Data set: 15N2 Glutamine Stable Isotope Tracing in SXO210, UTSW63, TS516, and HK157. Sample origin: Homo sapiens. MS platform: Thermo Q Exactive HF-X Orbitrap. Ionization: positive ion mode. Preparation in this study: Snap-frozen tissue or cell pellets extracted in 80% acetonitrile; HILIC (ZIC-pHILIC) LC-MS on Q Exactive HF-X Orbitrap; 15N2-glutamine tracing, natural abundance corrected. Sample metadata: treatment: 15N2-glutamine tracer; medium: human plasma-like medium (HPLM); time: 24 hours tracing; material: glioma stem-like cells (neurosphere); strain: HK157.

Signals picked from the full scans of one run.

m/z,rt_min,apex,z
197.053,9.27,3.5e4,-
133.060,9.27,2.5e4,-
242.641,9.29,2.9e5,2
164.929,9.29,1.3e5,-
174.895,9.29,4.7e4,-
351.040,9.29,3.7e4,-
107.085,9.29,2.8e4,-
214.983,9.29,2.8e4,-
370.988,9.29,2.7e4,-
142.948,9.31,2.4e5,-
158.921,9.31,2.2e5,-
349.006,9.31,1.3e5,-
122.057,9.31,5.5e4,-
278.880,9.31,2.7e4,-
246.921,9.31,2.7e4,-
393.978,9.33,2.9e4,-
122.088,9.33,2.5e4,-
122.107,9.35,6.9e4,-
202.107,9.35,5.9e4,-
300.083,9.35,3.9e4,-
459.113,9.35,2.4e4,-
180.903,9.37,1.2e5,-
236.898,9.37,4.3e4,-
201.963,9.37,3.7e4,-
279.685,9.37,3.6e4,-
322.065,9.37,2.9e4,-
319.071,9.37,2.7e4,-
236.017,9.39,7.4e4,-
196.877,9.39,7.1e4,-
138.029,9.39,3.4e4,-
390.981,9.39,2.7e4,-
361.018,9.39,2.7e4,-
312.981,9.39,2.7e4,-
262.139,9.39,2.6e4,-
118.064,9.39,2.5e4,-
427.093,9.41,2.3e5,1
449.075,9.41,9.6e4,-
204.051,9.41,6.2e4,-
465.049,9.41,5.7e4,-
273.036,9.41,4.9e4,-
352.054,9.41,3.9e4,-
258.880,9.41,3.2e4,-
202.885,9.41,2.8e4,-
870.305,9.41,2.6e4,-
290.144,9.43,4.6e4,-
306.973,9.43,3.8e4,-
471.057,9.43,3.5e4,-
313.028,9.43,3.0e4,-
1032.357,9.43,2.7e4,-
253.044,9.45,4.1e5,1
275.025,9.45,1.6e5,-
290.999,9.45,1.2e5,-
251.991,9.45,7.5e4,-
187.024,9.45,3.8e4,-
220.925,9.47,7.6e4,-
274.906,9.51,2.4e4,-
178.992,9.53,3.8e5,-
194.966,9.53,2.2e5,-
200.974,9.53,1.2e5,-
216.948,9.53,1.1e5,-
232.922,9.53,4.8e4,-
210.940,9.53,4.4e4,-
282.965,9.53,3.4e4,-
201.983,9.55,3.2e4,-
331.053,9.57,5.6e4,-
97.028,9.59,4.5e5,-
589.041,9.59,4.0e5,1
611.023,9.59,2.7e5,1
626.997,9.59,1.9e5,1
442.963,9.59,1.4e5,-
605.016,9.59,1.2e5,-
386.046,9.59,3.0e4,-
158.165,9.59,2.4e4,-
426.989,9.61,4.2e5,1
584.086,9.61,1.5e5,1
633.005,9.61,1.0e5,1
364.064,9.61,5.9e4,-
261.036,9.61,5.2e4,-
134.117,9.61,3.9e4,-
809.008,9.61,3.2e4,-
689.000,9.61,2.7e4,-
213.047,9.61,2.4e4,-
422.034,9.63,1.3e5,1
648.979,9.63,1.2e5,1
538.081,9.63,1.1e5,-
224.831,9.63,4.9e4,-
303.046,9.63,2.6e4,-
664.953,9.65,4.5e4,-
642.971,9.65,3.4e4,-
243.026,9.65,2.8e4,-
153.063,9.67,3.7e4,-
560.063,9.67,3.6e4,-
294.876,9.67,3.1e4,-
200.967,9.67,2.5e4,-
150.112,9.68,2.7e5,-
88.050,9.68,2.2e5,-
122.056,9.68,5.9e4,-
398.849,9.68,4.3e4,-
122.088,9.68,3.0e4,-
144.023,9.68,2.4e4,-
396.841,9.70,3.1e4,-
114.892,9.70,2.4e4,-
96.922,9.72,1.2e5,-
72.081,9.72,7.8e4,-
176.875,9.74,4.2e4,-
278.902,9.74,3.2e4,-
131.081,9.76,3.8e5,-
277.102,9.76,1.4e5,-
112.895,9.76,8.1e4,-
304.898,9.76,7.1e4,-
82.945,9.76,4.7e4,-
299.084,9.76,3.2e4,-
380.867,9.76,2.8e4,-
80.948,9.78,1.3e5,-
200.893,9.78,3.5e4,-
122.084,9.80,6.9e4,-
382.875,9.80,3.5e4,-
105.042,9.84,4.8e4,-
162.899,9.84,4.3e4,-
203.052,9.84,4.3e4,-
260.906,9.84,4.0e4,-
89.107,9.84,3.1e4,-
400.886,9.84,2.4e4,-
199.032,9.86,6.0e4,-
158.081,9.86,3.2e4,-
177.050,9.86,2.4e4,-
141.113,9.88,2.3e5,-
250.891,9.88,3.4e4,-
224.908,9.88,2.4e4,-
362.062,9.90,4.6e4,-
679.103,9.90,4.1e4,-
213.159,9.90,3.9e4,-
365.206,9.90,2.8e4,-
346.046,9.92,1.3e5,1
340.080,9.92,1.1e5,-
200.058,9.92,4.7e4,-
150.026,9.92,2.9e4,-
197.053,9.92,2.8e4,-
80.954,9.92,2.5e4,-
227.063,9.94,4.1e4,-
317.217,9.94,2.7e4,-
635.138,9.96,3.3e5,1
301.042,9.96,2.1e5,-
118.122,9.96,1.3e5,-
651.112,9.96,1.2e5,-
205.081,9.96,8.6e4,-
657.120,9.96,8.3e4,-
158.012,9.96,8.2e4,-
117.102,9.96,6.3e4,-
673.095,9.96,5.7e4,-
212.100,9.96,4.1e4,-
122.096,9.96,3.8e4,-
766.063,9.96,3.7e4,-
695.077,9.96,3.5e4,-
122.107,9.96,3.3e4,-
591.004,9.96,3.3e4,-
665.902,9.96,2.8e4,-
98.975,9.96,2.5e4,-
170.128,9.98,1.8e5,1
224.831,9.98,8.9e4,-
611.902,9.98,7.7e4,-
605.923,9.98,5.7e4,-
591.979,9.98,5.4e4,-
222.083,9.98,5.0e4,-
268.132,9.98,4.2e4,-
190.071,9.98,4.1e4,-
204.097,9.98,3.9e4,-
232.061,9.98,3.8e4,-
693.893,9.98,3.6e4,-
235.080,9.98,2.7e4,-
244.190,9.98,2.6e4,-
285.068,10.00,2.8e5,1
744.080,10.00,1.6e5,1
307.082,10.00,1.0e5,-
262.050,10.00,6.3e4,-
508.211,10.00,5.4e4,-
583.902,10.00,5.1e4,-
159.076,10.00,4.8e4,-
239.105,10.00,4.5e4,-
119.081,10.00,3.9e4,-
276.065,10.00,3.3e4,-
383.216,10.00,3.1e4,-
574.936,10.00,3.1e4,-
139.050,10.00,2.7e4,-
184.073,10.02,3.9e5,-
186.033,10.02,3.0e5,1
166.107,10.02,2.7e5,-
210.079,10.02,2.4e5,1
1014.996,10.02,1.9e5,1
589.907,10.02,1.1e5,1
428.035,10.02,8.1e4,-
595.928,10.02,7.6e4,-
507.788,10.02,6.5e4,-
310.200,10.02,6.3e4,-
348.069,10.02,5.7e4,-
90.074,10.02,5.0e4,-
484.115,10.02,4.8e4,-
98.060,10.02,4.3e4,-
134.044,10.02,4.0e4,-
217.081,10.02,3.9e4,-
126.999,10.02,3.9e4,-
169.133,10.02,3.5e4,-
300.859,10.02,2.9e4,-
127.000,10.02,2.8e4,-
689.881,10.02,2.7e4,-
426.990,10.02,2.5e4,-
309.088,10.02,2.4e4,-
181.028,10.04,3.8e5,1
567.939,10.04,3.7e5,1
570.997,10.04,3.7e5,1
136.061,10.04,3.7e5,-
567.927,10.04,2.7e5,1
589.007,10.04,2.5e5,1
589.922,10.04,1.9e5,1
140.001,10.04,1.8e5,-
586.974,10.04,1.8e5,1
86.096,10.04,1.6e5,-
573.947,10.04,1.6e5,-
1036.971,10.04,1.5e5,1
198.088,10.04,1.3e5,-
567.967,10.04,1.2e5,-
199.038,10.04,1.2e5,-
649.929,10.04,1.1e5,-
633.956,10.04,1.0e5,-
671.911,10.04,1.0e5,1
611.974,10.04,9.1e4,-
627.946,10.04,8.8e4,-
583.914,10.04,8.6e4,-
160.060,10.04,8.2e4,-
235.092,10.04,8.2e4,-
180.086,10.04,7.3e4,-
405.008,10.04,7.1e4,-
410.024,10.04,6.6e4,-
710.033,10.04,5.4e4,-
250.093,10.04,5.0e4,-
760.582,10.04,4.3e4,-
252.048,10.04,4.0e4,-
335.944,10.04,3.6e4,-
651.924,10.04,3.1e4,-
533.997,10.04,2.7e4,-
194.084,10.04,2.6e4,-
511.009,10.04,2.5e4,-
78.769,10.04,2.3e4,-
589.949,10.06,1.5e5,-
395.085,10.06,1.2e5,-
573.934,10.06,1.2e5,-
508.019,10.06,8.7e4,-
238.037,10.06,7.8e4,-
611.931,10.06,7.3e4,-
655.938,10.06,6.1e4,-
627.905,10.06,5.9e4,-
627.876,10.06,5.3e4,-
372.100,10.06,5.1e4,-
177.086,10.06,5.0e4,-
687.885,10.06,4.9e4,-
93.021,10.06,4.6e4,-
290.268,10.06,3.8e4,-
179.048,10.06,3.6e4,-
317.933,10.06,3.5e4,-
341.017,10.06,3.1e4,-
149.044,10.06,2.9e4,-
230.247,10.06,2.6e4,-
610.978,10.06,2.5e4,-
206.066,10.06,2.5e4,-
403.131,10.08,9.4e4,-
122.078,10.08,7.9e4,-
605.895,10.08,6.7e4,-
709.868,10.08,3.6e4,-
195.122,10.08,3.4e4,-
605.882,10.08,3.4e4,-
143.039,10.08,3.0e4,-
419.314,10.08,2.7e4,-
140.985,10.10,1.0e5,-
159.112,10.10,2.7e4,-
156.076,10.11,2.3e5,-
375.936,10.11,8.8e4,-
157.133,10.11,7.2e4,-
196.877,10.15,3.2e4,-
466.012,10.15,2.5e4,-
313.113,10.15,2.4e4,-
375.007,10.17,3.9e4,-
98.919,10.17,3.8e4,-
164.008,10.17,2.9e4,-
136.096,10.19,9.9e4,-
338.883,10.19,6.0e4,-
452.878,10.19,5.4e4,-
368.999,10.19,4.5e4,-
382.875,10.19,4.3e4,-
244.932,10.19,3.9e4,-
94.929,10.21,1.5e5,-
468.853,10.21,5.4e4,-
398.849,10.21,4.0e4,-
89.072,10.21,3.5e4,-
404.024,10.21,3.2e4,-
311.944,10.21,3.0e4,-
160.901,10.23,3.8e5,-
205.154,10.23,1.5e5,-
380.867,10.23,2.9e4,-
202.885,10.23,2.9e4,-
147.076,10.25,2.6e5,-
96.922,10.25,1.2e5,-
112.895,10.25,6.6e4,-
122.085,10.25,5.5e4,-
230.933,10.25,4.2e4,-
391.910,10.25,3.8e4,-
214.959,10.25,3.6e4,-
200.893,10.25,3.2e4,-
266.865,10.25,3.0e4,-
294.876,10.25,2.9e4,-
352.054,10.25,2.5e4,-
252.048,10.27,3.3e4,-
236.898,10.27,2.6e4,-
340.949,10.27,2.5e4,-
320.872,10.29,5.8e4,-
122.078,10.29,5.2e4,-
146.925,10.29,4.4e4,-
112.112,10.29,3.3e4,-
122.088,10.29,3.1e4,-
80.954,10.29,2.5e4,-
156.076,10.31,1.9e5,-
228.231,10.31,3.9e4,-
168.945,10.31,2.4e4,-
374.902,10.33,7.4e4,-
322.909,10.33,5.7e4,-
278.902,10.33,4.5e4,-
270.021,10.33,3.0e4,-
170.128,10.35,2.0e5,-
122.083,10.35,1.6e5,-
189.073,10.35,1.1e5,-
104.992,10.35,1.1e5,-
122.106,10.35,7.8e4,-
408.998,10.35,7.8e4,-
390.876,10.35,6.9e4,-
269.099,10.35,4.5e4,-
332.047,10.35,4.2e4,-
156.948,10.35,4.0e4,-
109.101,10.35,3.0e4,-
150.940,10.35,2.9e4,-
675.131,10.35,2.6e4,-
82.052,10.35,2.4e4,-
365.034,10.37,3.9e5,1
234.076,10.37,3.8e5,1
371.042,10.37,2.3e5,-
387.016,10.37,1.8e5,-
248.034,10.37,8.9e4,-
103.086,10.37,7.0e4,-
402.990,10.37,6.8e4,-
88.039,10.37,6.7e4,-
122.071,10.37,6.2e4,-
172.922,10.37,4.5e4,-
424.972,10.37,4.1e4,-
85.028,10.37,3.4e4,-
214.983,10.37,3.4e4,-
188.896,10.37,3.2e4,-
339.037,10.37,2.8e4,-
134.081,10.37,2.5e4,-
538.165,10.39,9.1e4,-
381.008,10.39,7.2e4,-
393.024,10.39,4.8e4,-
490.991,10.39,3.9e4,-
269.076,10.39,3.3e4,-
250.891,10.39,3.1e4,-
131.053,10.39,2.8e4,-
134.966,10.39,2.7e4,-
162.112,10.39,2.7e4,-
285.068,10.41,2.1e5,-
631.168,10.41,1.8e5,-
102.055,10.41,1.7e5,-
287.086,10.41,1.1e5,-
444.029,10.41,9.2e4,-
224.832,10.41,8.4e4,-
301.042,10.41,7.7e4,-
120.065,10.41,7.3e4,-
124.085,10.41,3.9e4,-
166.086,10.41,3.9e4,-
363.149,10.41,3.7e4,-
310.085,10.41,3.5e4,-
160.909,10.41,2.4e4,-
331.053,10.43,3.6e5,1
447.027,10.43,2.9e5,1
463.001,10.43,2.0e5,-
249.071,10.43,1.3e5,-
265.111,10.43,1.1e5,-
484.983,10.43,1.1e5,-
469.009,10.43,9.5e4,-
403.131,10.43,7.0e4,-
158.153,10.43,4.8e4,-
606.081,10.43,4.7e4,-
237.115,10.43,4.6e4,-
241.081,10.43,4.3e4,-
588.958,10.43,3.2e4,-
164.091,10.43,3.2e4,-
89.034,10.43,2.9e4,-
604.932,10.43,2.6e4,-
671.914,10.43,2.5e4,-
356.075,10.45,1.2e5,-
582.950,10.45,9.8e4,-
566.977,10.45,7.2e4,-
378.056,10.45,5.1e4,-
262.110,10.45,4.6e4,-
